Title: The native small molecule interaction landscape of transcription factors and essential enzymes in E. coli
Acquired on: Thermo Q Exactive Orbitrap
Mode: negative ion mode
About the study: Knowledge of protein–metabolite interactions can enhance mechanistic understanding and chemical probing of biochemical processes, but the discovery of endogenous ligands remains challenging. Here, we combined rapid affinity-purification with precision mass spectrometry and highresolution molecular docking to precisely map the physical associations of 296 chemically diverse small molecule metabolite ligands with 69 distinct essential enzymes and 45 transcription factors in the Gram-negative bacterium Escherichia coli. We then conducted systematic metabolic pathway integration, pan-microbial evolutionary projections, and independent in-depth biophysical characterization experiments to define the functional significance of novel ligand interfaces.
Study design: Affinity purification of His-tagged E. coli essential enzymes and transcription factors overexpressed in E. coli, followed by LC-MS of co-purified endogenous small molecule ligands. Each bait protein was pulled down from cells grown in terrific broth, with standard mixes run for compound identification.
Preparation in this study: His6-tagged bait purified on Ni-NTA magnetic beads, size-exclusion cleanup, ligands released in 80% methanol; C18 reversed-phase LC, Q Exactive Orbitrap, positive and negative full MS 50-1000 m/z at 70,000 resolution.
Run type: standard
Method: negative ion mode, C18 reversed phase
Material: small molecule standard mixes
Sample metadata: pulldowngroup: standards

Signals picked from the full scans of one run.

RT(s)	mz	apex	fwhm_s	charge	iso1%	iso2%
398	311.924	7.8e4	20	-	-	-
399	408.907	9.9e4	19	-	-	-
399	639.167	8.2e4	4	-	-	-
399	540.889	6.9e4	8	-	-	-
399	292.938	6.8e4	4	-	-	-
400	439.416	1.0e5	8	-	-	-
400	207.011	9.4e4	23	-	-	-
400	749.799	8.2e4	20	-	-	-
400	688.777	8.0e4	18	-	-	-
400	765.776	7.0e4	14	-	-	-
401	448.886	8.6e4	22	-	-	-
401	880.756	8.3e4	31	-	-	-
401	560.849	8.1e4	21	-	-	-
401	554.843	8.0e4	13	-	-	-
401	312.921	7.5e4	5	-	-	-
401	392.932	7.3e4	6	-	-	-
401	209.960	6.6e4	12	-	-	-
401	278.923	5.9e4	5	-	-	-
402	567.846	1.2e5	110	-	-	-
402	415.321	1.1e5	4	-	-	-
402	471.905	8.5e4	67	-	-	-
402	551.869	8.1e4	68	-	-	-
402	419.193	7.3e4	7	-	-	-
403	422.283	1.0e5	31	-	-	-
403	572.868	9.2e4	13	-	-	-
403	391.288	8.7e4	19	-	-	-
403	606.806	8.3e4	15	-	-	-
403	651.794	7.5e4	6	-	-	-
403	492.857	7.2e4	13	-	-	-
403	355.285	1.1e5	19	-	-	-
403	214.948	8.4e4	15	-	-	-
404	344.906	8.6e4	4	-	-	-
404	307.930	8.6e4	8	-	-	-
404	663.834	8.3e4	6	-	-	-
404	444.270	6.9e4	8	-	-	-
405	220.928	7.8e4	25	-	-	-
406	523.873	7.6e4	8	-	-	-
406	568.805	7.2e4	19	-	-	-
407	439.379	8.7e4	12	-	-	-
407	404.931	7.1e4	5	-	-	-
407	243.123	7.1e4	9	-	-	-
407	636.836	7.0e4	8	-	-	-
407	185.154	6.4e4	18	-	-	-
408	598.816	1.1e5	26	-	-	-
408	559.247	9.9e4	34	-	-	-
408	524.868	8.9e4	54	-	-	-
408	501.134	8.5e4	14	-	-	-
408	257.139	6.4e4	15	-	-	-
409	321.904	9.7e4	11	-	-	-
409	323.941	8.0e4	34	-	-	-
409	621.839	7.3e4	19	-	-	-
409	617.841	6.3e4	8	-	-	-
411	652.814	1.2e5	130	-	-	-
411	523.472	8.7e4	14	-	-	-
411	468.858	8.0e4	10	-	-	-
411	608.821	7.2e4	6	-	-	-
412	445.895	9.4e4	185	-	-	-
412	573.226	8.3e4	22	-	-	-
412	722.800	8.1e4	11	-	-	-
413	451.415	1.0e5	6	-	-	-
413	508.873	9.0e4	17	-	-	-
413	651.795	8.6e4	6	-	-	-
413	166.923	8.0e4	43	-	-	-
413	778.592	7.1e4	7	-	-	-
414	482.304	6.5e4	7	-	-	-
415	250.919	8.2e4	17	-	-	-
415	479.322	7.1e4	11	-	-	-
416	331.284	1.2e5	40	-	-	-
416	467.446	1.1e5	4	-	-	-
416	576.850	1.1e5	21	-	-	-
416	344.906	7.5e4	7	-	-	-
416	818.786	6.3e4	7	-	-	-
416	405.212	8.8e4	11	-	-	-
416	296.881	8.6e4	28	-	-	-
417	489.902	1.2e5	160	-	-	-
417	841.576	7.3e4	7	-	-	-
418	521.456	9.7e4	12	-	-	-
420	417.214	1.1e5	14	-	-	-
420	575.222	1.1e5	6	-	-	-
420	613.186	1.1e5	5	-	-	-
420	467.230	1.0e5	8	-	-	-
420	505.265	9.9e4	17	-	-	-
420	200.095	9.3e4	4	-	-	-
420	406.288	8.9e4	31	-	-	-
420	276.935	8.6e4	8	-	-	-
420	238.921	7.8e4	24	-	-	-
421	611.166	1.1e5	5	-	-	-
421	999.861	1.0e5	6	-	-	-
421	257.139	7.4e4	7	-	-	-
421	374.188	6.7e4	8	-	-	-
422	447.223	1.2e5	167	-	-	-
422	656.818	9.5e4	70	-	-	-
423	483.263	1.1e5	10	-	-	-
423	524.868	1.0e5	8	-	-	-
423	560.831	8.0e4	23	-	-	-
423	271.118	7.3e4	7	-	-	-
425	619.840	1.0e5	31	-	-	-
426	505.332	9.8e4	7	-	-	-
427	218.966	8.6e4	7	-	-	-
427	264.934	7.0e4	6	-	-	-
